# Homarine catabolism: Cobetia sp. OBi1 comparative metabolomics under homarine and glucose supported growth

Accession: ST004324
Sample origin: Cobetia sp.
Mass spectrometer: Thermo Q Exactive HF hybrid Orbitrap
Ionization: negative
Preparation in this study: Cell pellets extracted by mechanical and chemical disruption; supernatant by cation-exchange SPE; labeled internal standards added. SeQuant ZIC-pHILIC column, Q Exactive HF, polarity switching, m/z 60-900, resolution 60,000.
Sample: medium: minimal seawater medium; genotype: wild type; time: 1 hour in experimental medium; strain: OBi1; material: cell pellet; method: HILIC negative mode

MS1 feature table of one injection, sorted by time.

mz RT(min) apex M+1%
202.073 15.52 7.9e4 -
160.051 15.52 7.8e4 -
108.056 15.52 7.7e4 -
216.089 15.52 7.7e4 -
136.891 15.52 7.6e4 -
173.083 15.52 7.5e4 -
183.067 15.52 7.1e4 -
212.017 15.52 6.6e4 -
184.062 15.52 6.3e4 -
158.046 15.52 6.1e4 -
104.024 15.52 6.0e4 -
179.057 15.52 5.9e4 -
160.062 15.52 5.7e4 -
191.057 15.52 5.5e4 -
161.082 15.52 5.3e4 -
151.062 15.52 5.1e4 -
150.030 15.52 4.6e4 -
135.067 15.52 4.6e4 -
137.046 15.52 4.3e4 -
174.067 15.52 4.3e4 -
225.089 15.52 4.2e4 -
523.169 15.52 4.1e4 -
191.093 15.52 3.9e4 -
214.080 15.54 2.1e5 -
61.115 15.54 8.5e4 -
148.112 15.54 8.2e4 -
212.131 15.54 7.8e4 -
82.960 15.54 7.3e4 -
61.007 15.54 6.8e4 -
283.629 15.54 6.4e4 -
122.024 15.54 5.3e4 -
212.877 15.54 4.5e4 -
61.009 15.54 4.1e4 -
211.277 15.54 4.1e4 -
112.003 15.54 3.4e4 -
99.055 15.54 3.1e4 -
93.033 15.55 2.6e5 -
146.035 15.55 7.2e4 -
192.911 15.55 7.1e4 -
112.014 15.55 5.3e4 -
128.009 15.55 4.1e4 -
107.037 15.55 3.5e4 -
114.935 15.57 2.2e5 -
113.023 15.57 6.9e4 -
63.961 15.57 3.0e4 -
117.928 15.59 2.5e5 -
61.115 15.59 1.2e5 -
227.079 15.61 5.0e4 -
96.019 15.61 4.5e4 -
92.032 15.61 3.1e4 -
195.906 15.62 1.7e5 -
61.027 15.62 5.9e4 -
169.098 15.62 3.6e4 -
178.062 15.62 3.2e4 -
112.998 15.64 2.7e5 -
96.976 15.66 2.8e5 -
114.933 15.66 1.1e5 -
146.072 15.66 9.9e4 -
224.102 15.66 7.7e4 -
89.013 15.66 6.9e4 -
133.040 15.66 6.7e4 -
120.019 15.66 5.5e4 -
156.056 15.66 5.1e4 -
200.094 15.66 4.4e4 -
235.121 15.66 4.1e4 -
164.082 15.66 4.0e4 -
142.040 15.66 3.3e4 -
122.035 15.68 1.9e5 -
113.034 15.68 9.6e4 -
173.046 15.68 6.7e4 -
140.993 15.68 3.6e4 -
118.932 15.68 3.5e4 -
174.078 15.68 3.1e4 -
196.903 15.69 4.4e4 -
185.083 15.69 4.3e4 -
228.089 15.69 3.9e4 -
183.067 15.69 3.8e4 -
188.057 15.69 3.0e4 -
264.094 15.71 3.5e4 -
100.984 15.73 2.8e5 -
98.966 15.73 1.6e5 -
157.011 15.73 6.7e4 -
61.027 15.75 4.9e4 -
290.894 15.75 3.8e4 -
139.975 15.75 3.5e4 -
227.202 15.77 3.0e4 -
120.971 15.78 3.4e4 -
61.001 15.80 1.9e5 -
122.035 15.80 1.1e5 -
212.134 15.80 3.8e4 -
97.958 15.85 3.3e4 -
98.966 15.89 1.4e5 -
178.062 15.89 3.0e4 -
96.976 15.91 2.8e5 -
103.003 15.92 3.6e4 -
122.035 15.94 1.2e5 -
155.946 15.98 4.0e4 -
61.005 15.98 3.1e4 -
134.972 16.00 3.2e4 -
96.976 16.04 2.9e5 -
